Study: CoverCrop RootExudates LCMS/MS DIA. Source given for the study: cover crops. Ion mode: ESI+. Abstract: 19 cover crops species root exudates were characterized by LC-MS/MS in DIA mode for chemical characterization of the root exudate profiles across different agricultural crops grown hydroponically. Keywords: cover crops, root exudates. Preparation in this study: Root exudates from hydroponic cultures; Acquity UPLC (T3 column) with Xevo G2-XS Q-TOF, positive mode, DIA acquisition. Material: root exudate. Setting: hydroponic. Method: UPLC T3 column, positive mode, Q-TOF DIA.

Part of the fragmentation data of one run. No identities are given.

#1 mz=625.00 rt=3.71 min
77.0391   7
86.0968   7
91.0544   15
105.0701   14
112.1126   6
114.0911   6
115.0543   8
119.0855   6
120.0813   14
160.1118   7
174.1483   13
201.0477   6
279.0955   7
289.1616   8
303.1411   13
347.1672   7
439.1573   7
493.2991   20
505.2991   11
506.3304   100
507.3334   26
583.2925   9

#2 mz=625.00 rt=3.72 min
77.0388   10
86.0970   11
91.0545   24
105.0700   20
112.1124   9
114.0918   10
115.0546   13
116.1078   10
119.0855   10
120.0813   29
128.0636   9
174.1492   20
201.0474   9
303.1419   18
347.1680   10
439.1586   11
477.2322   9
493.2996   33
505.2998   23
506.3304   100
507.3324   23
583.2931   13

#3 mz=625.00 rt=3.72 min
77.0391   15
86.0967   16
91.0546   37
105.0699   28
114.0920   14
115.0544   20
116.1078   15
119.0857   15
120.0811   44
136.0757   14
174.1480   27
265.1062   15
279.0956   14
303.1411   18
347.1678   15
439.1580   16
493.2989   56
505.2991   36
506.3290   100
507.3320   22
554.2678   16
583.2921   21

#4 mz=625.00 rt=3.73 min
77.0393   18
86.0968   18
91.0547   36
105.0702   32
115.0547   21
116.1073   16
119.0857   16
120.0813   46
135.0810   15
174.1479   28
265.1051   22
303.1408   16
347.1678   18
439.1581   21
477.2325   17
493.2996   65
494.3022   15
505.2994   33
506.3300   100
507.3318   21
554.2686   16
583.2935   23

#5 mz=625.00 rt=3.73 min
77.0387   13
86.0967   13
91.0542   25
105.0701   26
115.0539   16
119.0853   13
120.0813   27
135.0802   11
136.0767   11
174.1479   21
177.0925   11
201.0473   12
265.1050   18
279.0940   12
347.1678   16
361.1471   11
439.1577   25
493.2993   46
505.2985   19
506.3304   100
507.3331   25
583.2935   17

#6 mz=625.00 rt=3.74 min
77.0386   8
91.0543   17
105.0696   17
115.0544   11
116.1070   9
119.0854   8
120.0809   14
128.0631   8
135.0812   8
174.1478   14
206.1180   9
265.1059   11
279.0934   8
347.1670   11
361.1465   8
439.1574   21
493.2988   25
505.2985   9
506.3304   100
507.3332   25
523.3101   8
583.2928   11

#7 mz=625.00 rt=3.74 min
77.0388   7
86.0970   7
91.0543   15
105.0700   16
112.1124   7
115.0543   10
116.1072   8
119.0857   7
120.0807   10
133.0652   7
174.1479   13
206.1174   7
259.0832   7
347.1682   13
439.1577   20
477.2311   7
493.2988   17
505.2993   9
506.3307   100
507.3330   24
523.3079   7
583.2929   9

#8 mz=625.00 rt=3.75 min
77.0387   10
91.0545   21
98.0968   10
105.0699   19
115.0541   12
119.0849   11
120.0817   12
128.0632   10
131.0831   10
174.1481   17
192.1592   10
206.1179   12
279.0949   11
347.1678   20
393.1423   12
439.1577   19
477.2305   12
493.2988   17
505.2999   13
506.3304   100
507.3330   24
583.2933   11

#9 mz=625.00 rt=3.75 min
77.0388   16
91.0544   32
98.0971   16
105.0700   30
112.1122   15
115.0545   21
116.1072   16
119.0856   16
120.0818   19
128.0630   17
174.1477   29
192.1590   16
201.0476   15
206.1179   22
347.1679   35
439.1567   17
477.2293   22
493.2993   27
505.2978   18
506.3303   100
507.3337   24
583.2927   21

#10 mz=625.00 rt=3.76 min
91.0545   64
98.0965   31
105.0701   58
112.1120   37
115.0545   44
116.1071   32
119.0854   32
120.0815   38
128.0623   29
174.1479   60
192.1619   28
201.0473   28
206.1178   56
290.1750   29
319.1721   33
347.1675   61
451.2158   28
477.2293   56
493.2991   54
505.2992   29
506.3300   100
583.2928   36

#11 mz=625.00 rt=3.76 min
91.0545   100
98.0968   46
105.0700   79
112.1123   69
115.0542   66
119.0857   52
120.0811   52
128.0625   51
153.0824   51
174.1476   82
206.1174   87
290.1758   49
319.1718   64
324.2162   49
336.2253   53
347.1675   90
465.1949   49
467.2384   51
477.2305   79
493.2981   76
506.3304   54
523.3085   47

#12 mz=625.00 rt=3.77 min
91.0545   100
105.0699   80
112.1117   67
115.0539   62
116.1073   52
120.0808   55
152.0705   52
174.1480   82
201.0483   52
206.1180   83
238.1447   53
319.1719   56
324.2170   58
336.2254   73
347.1686   87
433.1679   56
451.2131   51
465.1959   58
467.2371   77
477.2317   61
493.3001   89
523.3096   69

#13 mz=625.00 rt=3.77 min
91.0543   100
98.0971   49
105.0704   87
112.1124   63
115.0542   63
120.0812   61
136.0760   58
152.0694   59
153.0776   59
174.1487   82
206.1174   60
238.1448   68
333.1889   59
336.2246   66
347.1673   89
371.1673   60
433.1687   77
451.2143   65
465.1939   70
467.2361   95
493.2996   78
523.3090   65

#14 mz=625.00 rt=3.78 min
86.0969   50
91.0544   100
105.0698   83
112.1122   49
115.0544   67
119.0850   51
120.0814   58
136.0756   56
152.0695   66
174.1478   80
238.1440   68
333.1876   61
336.2240   48
347.1678   96
371.1676   70
433.1675   85
437.2334   47
451.2147   81
465.1947   76
467.2351   89
493.2990   84
523.3098   65

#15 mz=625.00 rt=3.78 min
86.0965   39
91.0542   77
105.0698   65
112.1124   37
115.0543   50
119.0853   44
120.0812   48
136.0757   46
152.0698   47
153.0774   41
174.1482   59
238.1434   45
333.1875   44
347.1673   77
371.1663   48
433.1681   54
437.2353   80
451.2144   84
465.1937   69
467.2361   75
493.2994   100
523.3082   47

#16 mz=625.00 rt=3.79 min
77.0390   21
86.0969   21
91.0544   45
105.0703   35
115.0542   29
119.0853   22
120.0812   23
121.0655   20
131.0835   20
136.0765   24
174.1484   35
238.1430   20
279.0941   20
333.1885   24
347.1673   41
433.1682   19
437.2349   100
451.2150   65
465.1944   39
467.2373   27
493.2986   73
523.3095   20

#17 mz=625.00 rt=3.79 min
77.0389   11
86.0969   11
91.0543   24
105.0700   19
115.0548   17
116.1072   10
119.0850   13
120.0815   11
121.0651   11
128.0626   11
136.0761   13
174.1482   19
333.1870   15
347.1676   25
361.1454   10
437.2351   100
438.2379   20
451.2143   45
465.1935   22
493.2987   54
494.3011   13
523.3080   11

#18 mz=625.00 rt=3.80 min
77.0389   6
86.0971   7
91.0545   14
105.0702   12
115.0544   9
120.0820   7
121.0655   6
128.0625   6
136.0764   6
174.1484   11
333.1880   10
347.1670   17
361.1476   6
437.2354   100
438.2393   20
451.2144   29
452.2191   6
453.2101   7
465.1938   12
493.2992   32
494.3012   7
523.3085   6

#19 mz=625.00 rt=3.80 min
77.0392   4
86.0969   5
91.0546   9
105.0700   8
115.0545   7
116.1073   4
120.0807   5
121.0658   4
133.0875   6
136.0755   4
174.1487   8
333.1882   11
347.1675   13
437.2352   100
438.2389   19
451.2148   19
453.2097   7
465.1949   7
493.2988   17
494.3027   4
505.2999   4
523.3077   5

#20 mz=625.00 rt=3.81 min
77.0385   3
86.0967   4
91.0544   7
105.0701   6
115.0544   5
119.0857   3
120.0812   4
121.0647   3
133.0874   5
136.0765   3
174.1489   5
333.1885   11
347.1676   8
362.2405   4
437.2353   100
438.2386   18
451.2148   14
453.2099   6
465.1944   6
493.2990   10
505.2990   4
523.3087   4

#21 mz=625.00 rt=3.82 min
77.0388   3
91.0542   7
105.0702   6
115.0542   4
121.0650   3
133.0851   4
136.0766   4
137.0836   4
174.1480   5
222.1494   4
333.1879   7
347.1671   4
362.2397   4
437.2355   100
438.2387   20
439.2415   3
451.2145   12
453.2106   7
465.1948   5
493.2989   9
505.2990   4
523.3092   3

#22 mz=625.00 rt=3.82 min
77.0389   3
91.0546   6
105.0702   6
115.0543   4
121.0648   3
133.0869   4
136.0760   4
137.0831   6
174.1482   4
222.1485   6
333.1888   4
362.2408   3
437.2354   100
437.4471   3
438.2392   19
439.2421   3
451.2149   10
453.2093   6
465.1945   5
480.2672   3
493.2990   7
505.2996   3

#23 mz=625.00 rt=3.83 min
77.0390   3
91.0543   6
105.0703   6
108.0811   3
115.0542   4
119.0855   3
120.0812   3
121.0654   3
133.0864   4
136.0763   5
137.0842   12
174.1485   4
222.1485   8
437.2354   100
437.4471   3
438.2391   20
439.2420   3
451.2145   9
453.2102   6
465.1942   4
493.2992   6
505.2982   3

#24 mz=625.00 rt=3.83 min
77.0388   3
91.0545   6
105.0701   5
108.0814   4
115.0544   4
119.0854   3
120.0813   3
121.0652   3
133.0861   4
136.0760   7
137.0841   15
174.1489   4
222.1492   11
437.2358   100
437.4474   3
438.2393   19
439.2409   3
451.2144   9
453.2100   7
465.1947   4
493.2983   4
505.2988   4

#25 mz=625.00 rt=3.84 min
91.0541   6
105.0699   5
108.0810   5
115.0544   4
120.0812   3
133.0870   5
136.0759   7
137.0839   18
138.0890   3
174.0919   3
174.1487   4
204.1015   3
222.1491   14
437.2352   100
437.4469   3
438.2393   19
439.2409   3
451.2147   9
453.2097   6
465.1934   4
493.2985   3
505.2997   4

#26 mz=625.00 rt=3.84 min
91.0546   5
105.0702   4
108.0814   5
115.0544   3
120.0819   3
133.0864   4
136.0759   7
137.0842   18
138.0896   3
174.0917   3
174.1486   4
222.1491   14
437.2358   100
437.4474   3
438.2393   19
439.2420   3
451.2146   8
453.2095   6
465.1941   4
493.2993   3
505.3004   3
507.3137   3

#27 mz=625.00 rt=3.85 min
91.0545   4
105.0699   3
108.0808   4
115.0543   3
120.0817   2
133.0866   4
136.0758   6
137.0839   15
174.0916   2
174.1482   3
187.1224   3
205.1326   3
222.1489   11
437.2354   100
437.4471   4
438.2388   19
439.2416   3
451.2148   7
453.2096   6
465.1944   4
493.2988   3
507.3145   3

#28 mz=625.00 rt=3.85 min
89.0598   3
91.0545   4
105.0700   3
108.0813   4
120.0812   2
133.0867   6
136.0759   6
137.0838   15
174.0918   3
174.1484   3
187.1231   4
205.1331   3
222.1490   11
415.2537   2
437.2353   100
438.2410   17
439.2424   3
451.2149   10
453.2094   9
465.1938   7
493.2990   3
507.3146   4

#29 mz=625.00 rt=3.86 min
89.0600   3
91.0542   2
108.0811   3
133.0862   5
136.0759   5
137.0838   12
174.0916   2
187.1231   3
205.1335   3
222.1491   9
415.2543   2
437.2347   100
438.2390   13
439.2401   2
451.2151   9
453.2097   8
465.1939   6
493.2988   2
507.3141   3

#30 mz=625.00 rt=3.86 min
89.0599   2
91.0544   2
108.0812   4
133.0865   4
136.0761   5
137.0837   14
138.0892   2
187.1233   3
205.1331   2
222.1491   11
437.2357   100
438.2401   14
451.2145   8
453.2100   6
465.1943   5
507.3143   3

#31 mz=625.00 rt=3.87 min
91.0543   4
105.0700   3
108.0806   7
109.0881   3
115.0544   2
133.0869   4
136.0758   10
137.0834   26
138.0887   4
174.0917   3
187.1222   4
205.1331   4
222.1489   20
223.1513   3
437.2350   100
437.4466   4
438.2387   19
439.2405   3
451.2145   11
453.2086   6
465.1931   6
507.3142   5

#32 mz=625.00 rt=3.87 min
91.0542   7
105.0700   5
108.0810   10
109.0887   5
115.0539   5
120.0816   5
136.0759   15
137.0835   40
138.0889   6
174.1481   5
187.1219   5
204.1011   6
205.1328   4
222.1490   31
223.1516   5
437.2354   100
438.2391   18
451.2145   11
453.2096   7
465.1945   8
507.3145   10
584.4386   5

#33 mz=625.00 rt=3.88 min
77.0386   9
91.0543   16
105.0699   14
108.0809   17
115.0539   11
120.0812   12
136.0759   24
137.0836   60
138.0888   9
174.1472   12
192.1023   9
204.1019   18
222.1489   50
290.1750   15
313.0709   9
395.2141   9
437.2353   100
438.2385   18
451.2139   13
480.2666   9
507.3144   28
584.4376   12

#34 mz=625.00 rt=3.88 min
77.0387   24
91.0542   48
105.0699   38
108.0809   32
115.0543   36
120.0812   40
121.0656   25
136.0761   37
137.0840   87
158.0969   23
174.1480   33
192.1021   38
204.1017   53
222.1492   70
290.1749   42
313.0715   25
347.1677   28
395.2149   30
437.2355   100
480.2675   26
507.3145   98
584.4370   38

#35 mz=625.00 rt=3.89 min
91.0543   45
105.0699   36
115.0543   31
119.0854   20
120.0811   36
128.0620   21
136.0763   20
137.0849   31
150.0918   27
166.1224   23
174.1476   29
192.1019   48
204.1018   34
222.1485   29
290.1749   25
347.1673   20
395.2145   29
437.2345   29
480.2678   22
507.3148   100
508.3184   25
584.4376   32

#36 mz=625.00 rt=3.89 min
77.0385   17
91.0542   37
105.0698   27
108.0810   16
114.0920   15
115.0543   27
119.0851   19
120.0814   30
121.0657   16
128.0625   16
150.0919   27
166.1223   16
174.1477   26
192.1019   54
204.1014   19
395.2153   29
480.2683   20
505.2987   20
507.3154   100
508.3177   24
584.4380   28
619.4148   19

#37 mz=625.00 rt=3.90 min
77.0389   16
91.0544   35
105.0697   23
108.0817   16
114.0917   15
115.0544   22
119.0853   16
120.0814   20
128.0630   15
135.0810   14
149.0890   19
150.0913   28
174.1484   22
192.1021   57
380.2045   15
395.2148   30
480.2665   14
505.2993   19
507.3148   100
508.3179   26
584.4374   25
619.4154   20

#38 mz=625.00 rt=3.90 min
77.0387   12
91.0543   29
105.0699   20
108.0813   13
114.0917   13
115.0543   19
119.0856   14
120.0814   14
128.0624   13
134.0606   11
135.0806   11
149.0886   17
150.0914   27
174.1483   18
192.1019   54
380.2041   14
395.2147   29
505.2990   14
507.3145   100
508.3175   26
584.4380   25
619.4145   20

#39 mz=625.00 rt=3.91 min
77.0387   8
91.0543   19
105.0701   14
108.0809   11
114.0911   9
115.0544   12
119.0856   10
120.0813   8
128.0625   10
134.0600   9
149.0883   12
150.0913   20
174.1479   13
192.1020   42
220.1690   9
380.2037   10
391.1930   9
395.2151   21
507.3145   100
508.3175   26
584.4376   20
619.4146   15

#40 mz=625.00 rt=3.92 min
77.0387   5
91.0544   13
105.0701   11
108.0809   9
114.0917   7
115.0539   8
119.0855   7
128.0629   7
134.0606   7
149.0867   9
150.0914   16
174.1481   8
192.1023   35
193.1068   6
202.1593   5
220.1701   8
380.2042   7
395.2148   14
507.3149   100
508.3182   26
584.4373   13
619.4144   12

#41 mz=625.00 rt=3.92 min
91.0544   11
105.0698   9
107.0753   6
108.0811   8
114.0914   7
115.0544   8
119.0853   6
128.0628   6
134.0599   6
149.0871   9
150.0910   14
162.1276   7
174.1488   7
192.1020   33
220.1693   7
380.2038   6
395.2143   14
480.2671   6
507.3144   100
508.3177   25
584.4377   10
619.4145   11

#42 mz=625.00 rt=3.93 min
91.0543   12
105.0699   10
108.0812   9
114.0912   8
115.0544   7
119.0852   6
128.0625   5
134.0602   6
146.0970   6
149.0852   7
150.0913   14
162.1276   13
174.1479   7
192.1022   31
220.1696   7
380.2040   7
395.2149   21
480.2667   8
507.3148   100
508.3176   24
584.4377   12
619.4144   12

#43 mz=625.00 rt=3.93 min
91.0546   14
105.0699   13
107.0770   8
108.0810   9
114.0918   10
115.0541   9
119.0852   7
128.0629   6
146.0970   7
150.0912   14
162.1277   22
174.1484   8
192.1022   29
220.1698   7
380.2042   11
395.2148   38
396.2190   8
480.2661   10
507.3148   100
508.3182   25
584.4376   16
619.4152   19

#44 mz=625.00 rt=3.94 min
91.0542   17
105.0700   16
107.0801   13
108.0806   9
114.0914   14
115.0541   11
119.0855   11
146.0975   10
147.1055   10
150.0912   12
162.1279   32
174.1479   10
192.1022   21
220.1700   10
380.2040   17
395.2148   54
396.2200   12
507.3147   100
508.3181   25
584.4373   21
619.4148   30
620.4191   9

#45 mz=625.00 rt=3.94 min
91.0545   19
105.0698   18
108.0813   10
114.0914   13
115.0544   12
119.0858   12
146.0967   10
147.1050   12
162.1277   40
174.1490   11
192.1023   12
220.1699   9
347.1680   8
380.2044   20
395.2151   54
396.2193   11
505.2994   9
507.3152   100
508.3181   25
584.4378   20
619.4153   38
620.4182   12

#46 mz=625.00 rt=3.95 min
91.0544   18
105.0700   17
108.0809   8
114.0916   11
115.0543   12
119.0855   12
128.0626   9
146.0966   12
147.1041   12
162.1280   44
174.1488   9
220.1698   10
347.1672   10
380.2047   21
395.2152   42
396.2200   10
507.3154   100
508.3180   26
521.2577   8
584.4383   15
619.4152   36
620.4189   11

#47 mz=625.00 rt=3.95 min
91.0544   16
105.0700   14
114.0919   10
115.0546   11
119.0853   9
120.0817   7
128.0627   8
146.0962   12
147.1046   14
162.1280   45
174.1484   9
220.1694   10
347.1672   9
380.2049   14
395.2151   27
507.3152   100
508.3179   26
521.2584   9
584.4382   10
592.3674   8
619.4152   27
620.4178   8

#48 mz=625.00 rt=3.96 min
91.0546   13
105.0704   10
114.0919   8
115.0544   9
119.0859   7
120.0817   6
128.0625   6
146.0973   11
147.1045   14
162.1279   41
174.1489   7
220.1695   8
333.1881   7
347.1682   8
380.2045   7
395.2149   17
507.3152   100
508.3184   25
521.2573   8
592.3670   6
619.4156   20
620.4186   6

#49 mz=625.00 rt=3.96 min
91.0544   11
105.0698   8
114.0915   6
115.0544   6
119.0853   5
120.0815   5
128.0626   5
146.0972   8
147.1045   10
162.1279   30
174.1484   5
220.1694   5
333.1880   8
347.1683   7
395.2154   12
507.3149   100
508.3185   27
521.2574   5
523.2862   4
584.4374   5
619.4146   17
620.4182   6

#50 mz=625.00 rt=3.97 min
91.0543   9
105.0700   6
114.0917   6
115.0545   6
119.0853   5
120.0813   4
128.0629   4
146.0974   5
147.1051   7
162.1279   18
174.1488   5
333.1888   8
347.1678   7
395.2149   11
485.3344   4
507.3151   100
508.3177   25
517.1897   4
523.2866   4
584.4368   6
619.4150   16
620.4184   5

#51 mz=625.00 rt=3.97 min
91.0541   9
105.0698   5
114.0915   7
115.0542   5
119.0852   4
146.0968   4
147.1055   4
162.1276   10
174.1479   5
333.1880   9
347.1671   8
391.1933   4
395.2147   13
405.1730   4
485.3333   4
507.3146   100
508.3180   25
509.3192   4
523.2866   4
584.4373   7
619.4147   13
620.4179   4

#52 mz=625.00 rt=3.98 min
91.0543   8
105.0698   5
114.0915   7
115.0542   4
119.0851   4
162.1276   5
174.1482   5
333.1879   8
347.1668   10
391.1937   5
395.2148   16
396.2189   3
405.1747   4
485.3331   4
495.2407   3
507.3147   100
508.3179   26
509.3201   3
523.2859   4
584.4377   6
619.4146   12
620.4168   3

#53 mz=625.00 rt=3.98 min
91.0541   8
105.0700   5
114.0913   7
115.0544   4
119.0852   4
120.0817   4
174.1483   5
333.1878   11
347.1678   13
391.1940   7
395.2150   18
396.2181   4
405.1730   4
481.2610   7
485.3331   4
495.2408   5
507.3148   100
508.3179   25
509.3213   4
523.2865   4
584.4374   5
619.4145   11

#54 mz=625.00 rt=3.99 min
91.0546   9
105.0702   7
114.0913   6
115.0544   5
119.0853   5
120.0814   4
174.1488   5
333.1885   17
347.1677   15
391.1943   10
395.2151   20
396.2196   4
405.1736   5
481.2617   20
482.2658   4
485.3335   4
495.2422   9
507.3154   100
508.3185   25
509.2210   4
584.4378   5
619.4154   11

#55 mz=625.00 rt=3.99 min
91.0545   11
105.0699   8
114.0919   6
115.0541   6
119.0853   5
120.0817   5
121.0648   5
174.1483   6
333.1885   25
347.1677   16
391.1943   12
395.2150   22
396.2182   5
405.1737   5
481.2618   46
482.2654   9
495.2408   14
507.3150   100
508.3182   26
509.2209   6
584.4376   5
619.4150   13

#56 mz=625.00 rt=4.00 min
91.0544   9
105.0698   7
114.0911   5
115.0543   5
120.0812   4
121.0657   4
133.0883   4
174.1488   6
333.1884   24
334.1924   4
347.1673   11
391.1942   9
395.2150   15
481.2616   68
482.2652   14
485.3335   4
495.2409   13
497.2358   5
507.3146   100
508.3177   25
509.2218   5
619.4144   13

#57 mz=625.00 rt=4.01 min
91.0542   6
105.0699   6
114.0914   4
115.0542   4
133.0872   4
174.1482   4
333.1879   15
347.1672   7
391.1938   6
395.2147   7
481.2614   74
482.2652   15
485.3322   4
495.2405   10
497.2358   5
507.3146   100
508.3180   25
509.2198   4
509.3201   3
523.2864   3
619.4145   13
620.4165   4

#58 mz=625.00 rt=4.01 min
91.0546   5
105.0704   5
114.0915   3
115.0543   4
133.0875   4
174.1482   3
333.1884   8
347.1670   6
391.1942   5
481.2617   77
482.2653   15
485.3329   4
495.2406   8
497.2363   6
507.3148   100
507.5429   3
508.3181   25
509.2204   3
509.3205   4
523.2859   3
619.4150   13
620.4185   4

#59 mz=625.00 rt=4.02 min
91.0542   5
105.0700   6
114.0917   4
115.0546   4
120.0811   3
133.0859   4
174.1486   4
333.1878   5
347.1676   6
377.2131   3
391.1942   4
481.2616   94
482.2654   19
485.3331   4
495.2414   9
497.2357   7
507.3149   100
508.3182   26
509.3204   4
523.2853   3
619.4154   13
620.4182   4

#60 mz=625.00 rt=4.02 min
91.0546   6
105.0701   6
115.0542   4
120.0813   3
133.0876   4
161.0601   4
174.1487   4
333.1883   4
347.1674   7
377.2138   3
391.1942   5
481.2619   100
482.2655   20
483.2691   4
485.3333   4
495.2416   9
497.2364   7
507.3151   88
508.3183   23
509.3208   3
619.4147   15
620.4184   5

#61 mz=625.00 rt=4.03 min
91.0545   6
105.0702   6
115.0541   4
120.0812   3
133.0881   5
161.0602   4
174.1481   4
333.1876   3
347.1673   7
377.2136   4
391.1945   6
481.2616   100
482.2655   20
483.2670   4
494.2830   4
495.2419   8
497.2350   8
507.3150   77
508.3180   19
509.2208   3
619.4146   16
620.4180   5

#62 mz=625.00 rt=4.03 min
91.0543   6
105.0700   6
115.0543   3
120.0820   3
133.0881   5
161.0607   3
164.1073   4
174.1485   4
333.1876   4
347.1671   7
377.2140   4
391.1942   8
481.2616   100
482.2656   21
483.2670   4
494.2832   3
495.2413   8
497.2354   7
507.3146   71
508.3179   18
619.4144   16
620.4185   5

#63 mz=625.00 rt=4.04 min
91.0544   4
105.0701   4
121.0651   3
133.0872   5
164.1067   3
174.1481   3
194.0974   4
333.1884   4
347.1672   5
377.2137   4
391.1934   7
481.2614   100
481.4835   3
482.2651   20
483.2669   4
495.2412   6
497.2357   7
507.3146   57
508.3180   14
606.3825   4
619.4142   14
620.4178   4
